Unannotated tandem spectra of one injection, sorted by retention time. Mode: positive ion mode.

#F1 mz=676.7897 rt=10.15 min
81.0315|9 87.0424|8 117.0903|34 175.1325|19 186.1245|19
200.1236|6 215.1445|8 229.1454|7 233.1771|13 244.1645|16
247.8316|13 272.1810|6 291.2246|8 313.1953|10 337.1037|65
338.1077|8 365.1369|100 366.1386|21 379.2426|8 545.3722|9
631.3937|7 663.4518|6 673.1274|8 675.1328|7 676.7877|57

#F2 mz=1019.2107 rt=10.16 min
81.0302|2 87.0420|2 117.0902|5 175.1293|2 186.1238|1
233.1724|1 302.2039|1 331.2390|1 989.1598|1 990.1932|1
995.1865|1 995.6894|1 1008.2095|1 1014.7686|1 1015.2322|5
1015.7095|9 1015.8550|1 1016.0667|1 1016.2333|23 1016.5035|1
1016.5397|1 1016.5966|1 1016.7322|22 1016.8602|1 1017.1044|1
1017.2391|15 1017.6985|22 1019.2136|100

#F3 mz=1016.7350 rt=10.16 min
81.0316|5 87.0419|12 99.0774|12 115.0777|7 117.0906|19
175.1311|16 233.1705|5 255.1541|8 273.1876|5 302.1790|5
389.2585|8 503.3250|6 505.3424|7 533.3311|4 677.4374|5
736.4971|5 737.5078|4 777.5341|6 990.1928|5 994.6873|7
1008.2162|5 1013.2159|5 1013.7568|11 1013.7966|11 1014.2649|7
1014.7553|12 1015.2204|26 1016.7369|100

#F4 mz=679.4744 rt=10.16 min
81.0293|13 117.0902|39 175.1325|27 186.1250|23 215.1446|15
233.1749|10 244.1663|8 247.8285|6 267.1735|8 273.1871|9
291.2146|8 302.2087|8 302.7072|5 337.1048|45 338.1067|10
365.1361|100 366.1358|22 389.2576|7 438.7975|5 663.4570|6
664.4552|6 676.1473|6 676.7885|65 677.1230|56 677.3610|8
677.4110|48 677.4507|32 677.7860|22

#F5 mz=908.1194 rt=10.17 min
87.0301|3 87.0423|3 99.0819|7 115.0739|8 157.1216|12
363.9092|3 581.4263|3 706.8093|4 735.4865|4 737.5163|5
784.2019|5 806.0596|4 809.5569|4 856.0961|4 882.5916|3
884.6227|12 885.1115|6 885.6153|7 891.5709|4 903.6484|5
904.1450|5 904.6183|6 905.1417|44 905.6481|34 905.8484|4
906.1312|19 906.3959|5 908.1198|100

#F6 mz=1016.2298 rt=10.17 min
81.0289|5 87.0423|16 117.0905|19 173.1210|4 175.1311|17
203.1276|3 213.1064|5 233.1743|7 255.1549|6 389.2571|4
429.2900|3 447.2975|4 505.3355|3 911.6373|3 994.6932|6
995.1605|7 996.1793|4 1008.7386|4 1012.1973|3 1012.7054|6
1013.2427|5 1013.7527|12 1014.1724|3 1014.2564|19 1016.2304|100

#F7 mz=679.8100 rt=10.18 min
81.0300|23 87.0415|6 99.0804|10 117.0896|48 157.1015|8
175.1304|20 186.1239|17 215.1494|14 233.1719|26 244.1631|16
247.8298|16 273.1795|9 291.2141|14 305.1999|6 337.1047|57
338.1065|12 365.1352|100 366.1421|28 367.1435|7 389.2508|9
429.2758|11 487.3269|6 631.4061|10 676.7911|43 677.1274|59
677.4109|37 677.4599|42 677.7933|13

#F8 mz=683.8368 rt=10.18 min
81.0303|62 117.0883|90 175.1329|79 186.1261|100 215.1444|43
228.8163|27 233.1757|49 244.1628|68 247.8301|34 273.1866|48
273.6946|33 302.2087|28 305.8679|33 338.1084|30 365.1360|34
389.2465|32 447.2988|26 545.3654|27 679.4725|34

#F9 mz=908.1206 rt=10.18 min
92.9009|3 157.1211|8 177.1258|3 233.1876|3 293.2092|3
337.0979|2 354.2221|3 356.9124|2 445.3640|2 487.3267|3
738.5702|4 802.8671|2 855.6205|2 856.1048|5 884.6013|3
885.1288|12 885.6312|6 886.1121|4 903.6107|5 903.6526|4
904.1366|4 904.6543|2 905.0711|3 905.1476|19 905.6398|28
905.8779|4 906.1461|19 908.1183|100

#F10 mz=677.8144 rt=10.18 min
81.0302|17 87.0431|19 99.0785|9 117.0900|32 175.1331|24
186.1251|15 200.1228|6 214.1373|6 215.1450|18 228.8127|8
233.1782|11 244.1641|6 247.8316|9 258.1650|8 273.1904|9
302.2069|8 337.1056|40 338.1073|10 351.2149|6 365.1353|100
366.1363|20 389.2434|6 429.2834|6 447.2929|7 487.3234|5
631.3987|7 663.4644|12 675.4846|11

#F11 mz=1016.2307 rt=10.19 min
81.0286|5 87.0413|8 117.0900|15 157.1041|4 175.1354|5
186.1194|4 203.1246|5 233.1752|4 273.1874|4 291.2138|3
313.1968|4 371.2414|5 563.3761|3 737.5101|4 853.5895|5
994.6724|6 995.1782|5 995.6630|4 996.2047|4 1008.7242|3
1012.7302|4 1013.2300|5 1013.7463|19 1014.2578|11 1016.2309|100

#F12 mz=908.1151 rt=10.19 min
99.0792|3 157.1213|6 177.1130|3 215.1599|2 304.6988|2
322.2208|3 331.2447|3 429.2836|3 469.3024|2 737.4962|3
863.5769|3 864.5643|3 864.5974|3 884.6056|14 885.1108|9
885.6123|6 896.8691|2 903.6298|4 904.1284|8 904.6413|6
905.0350|3 905.1337|30 905.4910|3 905.5722|4 905.6441|34
906.1455|22 906.5530|3 908.1158|100

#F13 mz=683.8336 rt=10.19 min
81.0287|55 99.0794|21 117.0893|100 175.1317|68 186.1228|60
215.1437|52 233.1740|34 244.1659|38 248.1679|27 267.1734|32
273.1847|33 291.2173|29 305.8734|18 313.1957|27 331.2242|20
366.1436|23 447.2974|18 487.3229|21 679.4681|37 679.8144|35

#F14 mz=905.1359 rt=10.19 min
81.0294|12 87.0478|9 99.0796|26 117.0876|9 125.0995|9
157.1229|15 337.1039|14 371.2384|14 411.2678|10 447.8097|7
863.5837|8 865.9816|9 878.5898|8 884.6072|35 885.1155|25
885.6265|11 886.5744|11 887.1155|8 901.5844|29 901.5976|28
901.6885|12 902.0993|51 902.4243|12 902.6163|100 902.9255|11
903.1287|88 903.6234|60 905.1387|69

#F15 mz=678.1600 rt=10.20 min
81.0292|17 87.0399|7 99.0791|15 117.0895|52 175.1319|28
176.1360|7 186.1229|19 215.1437|18 233.1766|15 244.1645|15
247.8327|17 248.1674|12 267.1761|11 273.1864|7 286.8587|7
291.2167|7 302.2056|11 325.2204|7 337.1035|47 338.1116|10
365.1349|100 366.1406|16 371.2344|7 551.3246|6 663.4527|10
675.4499|7 675.9706|6 676.1143|6

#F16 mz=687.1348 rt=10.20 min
81.0294|4 87.0422|3 99.0790|2 115.0740|1 117.0898|12
175.1305|5 186.1222|6 215.1437|7 233.1729|4 244.1634|3
247.8286|3 267.1753|2 273.1858|2 302.2063|1 305.8691|2
325.2186|1 621.4166|1 679.4637|2 679.8079|3 680.1472|1
684.4738|2 684.8045|3 685.1448|7 685.4343|8 685.4781|7
687.1360|100

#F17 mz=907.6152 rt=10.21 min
87.0430|2 99.0783|3 117.0886|2 118.0924|2 157.1195|5
206.1423|3 297.2041|2 322.2180|2 371.2391|2 429.2816|3
469.3089|2 783.8787|3 821.6077|2 853.5996|2 863.5709|2
884.6019|6 885.1127|8 885.6163|7 901.7732|2 903.1313|5
903.6311|10 904.1106|2 904.1476|3 904.6053|2 904.9916|2
905.1380|16 905.6395|22 907.6151|100

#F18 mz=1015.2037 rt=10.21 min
81.0287|11 87.0412|38 117.0900|54 175.1319|19 186.1236|9
203.1243|11 233.1758|12 255.1626|9 261.1709|9 291.2163|16
313.1930|8 371.2389|13 389.2535|20 417.2446|10 429.2771|13
487.3227|15 621.4165|9 795.5450|19 853.5737|17 966.1685|10
969.6694|10 994.6921|18 995.1756|28 995.6840|15 1012.7309|14
1013.2432|26 1013.6754|10 1015.1993|100

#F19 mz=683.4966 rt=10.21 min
81.0290|35 87.0412|27 115.0722|20 117.0892|100 175.1310|41
186.1227|64 215.1434|28 233.1736|33 244.1628|33 247.8259|46
267.1742|23 273.1872|21 286.8580|26 291.2147|20 302.2047|19
305.8691|22 337.1050|19 365.1319|21 371.2414|23 621.4207|19
679.4622|37

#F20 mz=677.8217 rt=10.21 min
81.0301|25 87.0429|13 99.0781|21 117.0901|84 175.1312|43
186.1227|23 215.1436|32 233.1746|31 244.1663|22 247.8272|31
248.1620|14 261.1714|10 267.1773|18 273.1866|14 286.8616|9
287.1883|9 291.2144|11 302.2070|13 337.1035|48 338.1060|16
365.1341|100 366.1380|27 367.1449|9 371.2398|9 447.2987|8
467.3110|14 675.4407|11 675.4691|12

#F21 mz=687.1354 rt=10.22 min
81.0295|3 117.0901|7 175.1310|4 186.1232|6 215.1430|3
233.1721|4 244.1647|3 247.8306|2 267.1767|2 273.1862|2
302.2055|2 305.8690|2 325.2180|1 389.2535|1 679.4709|2
684.4713|3 684.7960|3 685.1489|6 685.4310|9 685.4832|7
687.1355|100

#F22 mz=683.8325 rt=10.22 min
81.0295|68 87.0423|29 117.0892|100 157.1022|20 175.1320|48
186.1238|49 215.1446|52 233.1741|34 244.1641|38 247.8282|36
267.1766|39 273.1869|29 302.2073|18 305.8721|17 313.1985|17
365.1338|21 366.1338|17 371.2393|19 389.2522|21 429.2835|17
679.4639|32

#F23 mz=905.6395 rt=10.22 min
99.0802|26 101.0937|9 117.0870|7 157.1228|7 175.1310|9
177.1196|10 215.1691|10 233.1729|9 337.1050|7 371.2516|8
416.3179|7 429.2734|9 603.4033|8 863.5853|8 874.1337|12
878.5886|8 884.6122|33 885.1158|24 885.6102|23 887.6015|10
901.6095|35 902.1027|33 902.3115|9 902.6217|100 903.1248|80
903.6335|62 904.1293|29 905.6385|80

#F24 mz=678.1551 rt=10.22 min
81.0285|21 87.0421|26 99.0783|12 101.0969|11 115.0746|18
117.0891|60 175.1328|31 186.1220|26 200.1217|10 215.1441|27
233.1744|31 244.1647|24 267.1764|23 273.1828|16 313.1964|12
337.1042|68 338.1050|15 351.2220|14 365.1335|100 366.1372|13
389.2539|11 429.2760|13 447.2900|12 505.3396|11 631.3976|10
663.4610|11 675.5101|13 676.4543|16

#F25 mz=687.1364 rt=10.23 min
81.0296|3 87.0419|2 99.0785|2 117.0899|7 175.1319|4
186.1230|4 215.1452|4 233.1733|3 244.1669|3 247.8301|2
267.1775|2 273.1860|2 302.2078|1 305.8731|2 325.2182|2
429.2834|1 679.4677|2 679.8118|2 680.4742|1 684.4723|2
684.8016|3 685.1506|6 685.4367|29 687.1373|100

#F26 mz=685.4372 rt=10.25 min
81.0297|2 87.0434|1 117.0897|4 175.1321|2 186.1229|2
215.1445|2 233.1745|2 244.1660|2 247.8321|1 255.1577|1
267.1768|2 273.1898|1 286.8600|1 302.2108|1 305.8710|1
325.2205|1 447.2957|1 665.4578|1 679.4641|1 679.8111|1
680.1428|1 680.4736|1 685.4363|100

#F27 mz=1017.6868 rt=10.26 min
81.0309|2 87.0424|10 99.0794|2 115.0727|2 117.0897|6
145.0851|2 175.1327|6 203.1277|3 233.1729|3 313.1989|2
355.2795|3 447.2932|2 475.2999|2 621.4182|2 737.4971|2
796.5539|2 853.5828|2 994.6841|7 995.1810|8 995.6904|5
996.1724|2 1013.2245|2 1013.7422|3 1014.2496|5 1014.7467|4
1015.2087|28 1015.7139|24 1017.6880|100

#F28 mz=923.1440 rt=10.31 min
99.0795|2 157.1210|5 215.1651|2 233.1743|1 257.1382|2
259.0910|2 261.1106|6 262.1117|3 264.1899|1 273.2068|1
371.2269|1 465.3513|1 565.9709|2 685.4385|8 686.4337|3
756.5278|1 789.9874|3 918.9741|4 919.3012|4 919.6456|3
919.9724|5 920.1694|15 920.3157|2 920.6664|13 921.1672|15
921.5479|1 921.6019|3 923.1424|100

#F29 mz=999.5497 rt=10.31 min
337.1046|100 338.1068|15 339.1101|3 685.4343|14 686.4460|6
687.4465|3

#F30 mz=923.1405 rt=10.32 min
99.0781|3 117.0909|2 157.1248|5 175.1343|1 177.1174|2
215.1642|3 233.1737|1 257.1348|2 261.1086|5 261.1362|2
371.2410|1 429.2911|2 685.4391|7 686.4494|2 753.4173|1
902.1108|1 902.6275|1 911.6530|2 918.9739|3 919.3049|6
919.6417|5 919.9739|4 920.1613|21 920.6648|22 921.0980|1
921.1635|13 921.6100|3 923.1430|100

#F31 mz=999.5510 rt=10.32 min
337.1043|100 338.1084|20 339.1131|3 685.4344|20 686.4402|8
687.4381|3 999.5564|2

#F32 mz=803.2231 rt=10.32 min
81.0306|5 87.0435|6 99.0795|4 117.0891|3 143.0796|7
325.2210|3 380.2462|3 438.2870|5 447.2957|3 467.3102|4
496.3254|5 496.8275|3 505.3318|2 563.3641|3 641.4277|3
670.4507|3 679.4696|3 687.4918|2 737.5042|4 795.5532|6
795.8997|2 796.2226|3 800.5646|8 800.8857|9 801.2262|18
801.4610|3 801.5626|17 803.2217|100

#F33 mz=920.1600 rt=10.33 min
81.0302|9 87.0417|8 99.0799|34 101.0950|9 157.1229|59
215.1662|10 247.9289|8 255.1533|13 257.1346|29 261.1113|26
264.1873|8 273.2106|13 369.2429|8 429.2819|13 685.4356|50
686.4362|21 686.7762|12 687.1290|11 687.4547|15 897.0421|9
912.6437|12 917.3223|8 917.6524|23 917.9921|8 918.1737|13
920.1619|100

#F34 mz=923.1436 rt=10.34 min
81.0316|3 87.0415|2 99.0791|4 157.1209|7 206.1386|2
215.1689|2 233.1770|1 257.1333|1 261.1106|2 313.2015|1
322.2221|1 371.2431|2 677.9799|1 685.4401|2 901.6130|2
918.9670|2 919.3069|5 919.6343|3 919.9835|1 920.1665|16
920.2873|1 920.4103|2 920.6656|21 921.0432|1 921.1635|10
921.4122|1 921.6163|2 923.1443|100

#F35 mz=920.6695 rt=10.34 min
81.0287|8 99.0780|11 101.0954|6 157.1233|39 177.1199|7
206.1422|6 215.1609|5 261.1113|8 264.1851|6 293.1964|7
322.2115|6 371.2409|7 381.2609|5 487.3167|5 554.3657|6
685.4291|12 686.4520|9 687.1332|5 916.6122|7 917.2926|11
917.6436|11 917.6945|12 917.9415|7 918.1945|6 918.6069|12
918.6734|11 918.9711|25 920.6617|100

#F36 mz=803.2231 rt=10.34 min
87.0438|7 99.0788|3 117.0887|5 143.0780|3 157.1027|2
157.1236|3 175.1336|4 215.1456|2 325.2204|3 380.2491|5
438.7864|4 447.2931|4 467.3021|4 496.3322|4 505.3307|4
525.3524|3 525.8530|2 563.3744|3 583.3934|5 670.4644|3
737.5048|4 738.5081|4 795.5392|5 800.5583|5 800.8921|7
801.2354|20 801.5681|25 803.2219|100

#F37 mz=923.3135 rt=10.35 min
81.0422|2 87.0593|1 99.0971|3 157.1499|6 206.1790|1
215.2004|3 233.2247|1 322.2549|1 355.1363|1 685.5645|2
737.6456|1 790.1795|1 795.7183|1 803.6949|1 901.7770|1
902.2937|2 919.1317|1 919.4793|5 919.7939|2 919.8126|3
920.1218|1 920.3367|18 920.5038|1 920.8362|15 921.0587|1
921.3437|10 921.7802|2 923.3126|100

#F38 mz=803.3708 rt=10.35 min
87.0599|3 99.0976|4 117.1096|4 175.1635|4 215.1839|4
389.3220|4 409.3473|4 438.3680|3 447.3842|3 467.3942|5
496.4177|3 505.4266|3 525.4467|4 554.4728|3 563.4993|3
661.5696|3 679.5867|4 687.2604|3 737.6346|3 795.7002|7
800.0629|4 800.7146|9 801.0066|3 801.0507|4 801.3829|13
801.7095|22 801.8199|3 803.3722|100

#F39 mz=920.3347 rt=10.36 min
87.0588|11 99.0976|14 100.1051|12 101.1143|10 117.1105|13
157.1502|44 158.1558|9 175.1642|12 175.1814|9 177.1607|8
206.1755|11 257.1868|10 261.1523|11 685.5668|9 699.6102|9
844.2286|10 861.0787|9 901.7834|11 916.7797|9 917.8324|20
918.1660|16 918.4651|12 918.7926|11 920.3355|100

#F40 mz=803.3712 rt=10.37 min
87.0593|5 99.0978|3 117.1104|5 175.1674|3 233.2157|3
244.2110|3 305.9244|4 325.2805|5 331.2657|3 438.8699|2
447.3755|6 467.3881|4 496.4249|4 505.4321|3 525.4476|3
553.4660|4 554.9753|3 687.2651|3 737.6283|3 795.6862|5
799.7324|3 800.0652|4 800.6916|5 801.0319|3 801.0634|3
801.3904|9 801.7162|18 803.3681|100

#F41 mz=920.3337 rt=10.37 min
81.0428|7 99.0954|17 115.0956|6 117.1123|12 157.1495|31
158.1539|6 175.1659|7 206.1794|13 215.2043|11 233.2151|8
264.2227|7 273.2619|7 411.3535|6 685.5490|17 699.6075|7
790.1298|6 901.7949|10 902.2711|8 915.8312|6 917.8192|16
917.8633|11 918.3549|13 918.5724|9 918.8097|13 920.3393|100

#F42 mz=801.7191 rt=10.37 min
81.0448|21 87.0573|19 99.0955|21 101.1116|24 117.1121|49
157.1481|20 331.2888|20 389.3257|20 438.3675|27 447.3589|25
448.3707|19 467.3852|26 467.8944|20 496.4226|22 505.4207|18
563.4793|26 583.0002|22 583.9976|24 612.5264|24 621.5349|20
641.5481|24 679.5862|20 737.6332|40 795.6879|56 796.7069|24
799.6968|31 800.0626|37 801.7145|100

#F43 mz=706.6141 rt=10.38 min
81.0445|8 87.0595|4 101.1147|3 117.1146|9 175.1625|6
186.1582|3 200.1666|3 244.2135|5 291.2730|4 302.2613|4
337.1625|3 351.2911|3 365.2031|28 366.2065|8 367.2043|4
686.9391|11 687.2610|12 687.5984|6 703.6662|3 703.9644|5
704.2819|7 704.6254|12 704.9578|7 706.6142|100

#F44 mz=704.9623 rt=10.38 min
81.0457|20 87.0582|15 115.0957|18 117.1116|27 186.1594|12
215.1867|20 233.2134|13 244.2099|15 247.8774|14 267.2238|15
286.9060|12 291.2691|12 313.2534|14 345.2850|10 365.2041|100
366.2076|12 611.5284|11 621.5217|11 686.9224|12 687.2632|16
687.5991|10 699.2878|11 701.5200|12 704.9636|33

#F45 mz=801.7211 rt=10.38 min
87.0591|14 99.0973|37 101.1137|21 117.1103|16 157.1532|19
175.1639|29 186.1590|14 247.8762|13 267.2292|17 273.2333|13
389.3304|19 409.3442|13 422.3644|16 448.3848|20 467.3967|19
505.4304|28 554.4713|25 563.4830|14 621.5378|17 679.5771|24
737.6344|17 738.6529|16 795.6987|22 796.7106|17 799.7259|25
799.7792|14 800.0759|15 801.7180|100

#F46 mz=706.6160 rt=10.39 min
81.0452|3 87.0590|7 99.0975|3 101.1158|2 117.1115|14
175.1643|4 186.1590|7 215.1852|4 233.2184|6 247.8763|4
267.2269|3 273.2433|2 302.2641|2 305.9314|2 365.2034|18
366.2093|6 389.3244|2 487.4196|3 686.9394|4 687.2567|5
687.5978|6 703.6545|3 703.9467|10 704.2914|6 704.5487|3
704.6270|12 704.9628|11 706.6164|100

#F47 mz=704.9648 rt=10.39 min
81.0452|20 87.0587|16 115.0963|9 117.1123|30 175.1666|41
186.1591|17 215.1851|10 233.2163|18 244.2132|41 247.8762|16
267.2298|18 273.2375|9 305.9324|12 331.2718|11 365.2061|100
686.9296|21 687.2618|14 687.3085|10 699.2810|10 701.6089|9
702.2903|13 702.9887|9 704.9624|25

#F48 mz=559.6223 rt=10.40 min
80.9570|1 87.0569|2 117.1072|1 139.1012|1 140.0712|1
157.1313|1 173.1885|1 184.9168|1 221.1798|1 225.1416|1
319.2643|1 337.1638|1 399.3552|1 411.3419|1 445.3246|1
457.3628|1 493.3114|1 495.5518|1 513.4903|1 515.4036|1
540.5952|1 555.1417|1 555.8733|1 556.0541|1 557.5034|1
557.5506|2 557.6085|2 559.6232|100

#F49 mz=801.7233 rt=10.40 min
81.0432|16 87.0597|19 99.0987|10 117.1117|13 362.3252|11
363.9834|16 380.3232|14 389.3241|20 402.6851|13 447.3784|12
496.4243|17 496.9171|15 505.4323|17 525.4482|18 554.4792|18
563.4843|16 564.4927|16 584.4975|11 621.5373|17 679.5863|19
737.6396|39 795.6867|26 796.6987|15 798.0742|10 800.0695|23
801.7173|100

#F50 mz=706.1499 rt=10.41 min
87.0424|2 115.0741|3 117.0911|9 175.1307|6 186.1227|3
215.1456|5 233.1744|2 244.1667|2 247.8302|2 267.1838|3
273.1888|2 365.1372|18 366.1395|4 389.2540|2 467.3123|2
505.3338|2 563.3795|2 686.8016|4 687.1378|3 687.8104|2
703.8182|6 704.0683|2 704.1519|5 704.5019|11 706.1508|100

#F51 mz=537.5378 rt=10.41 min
281.2942|17 282.2797|100 283.2825|20 299.3066|18 300.3104|6
537.5380|54

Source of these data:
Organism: Homo sapiens
Instrument: maXis
Study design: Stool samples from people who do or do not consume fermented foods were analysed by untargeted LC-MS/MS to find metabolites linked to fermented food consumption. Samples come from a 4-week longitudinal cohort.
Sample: material: feces
Dataset: Danone fermentation study
MassIVE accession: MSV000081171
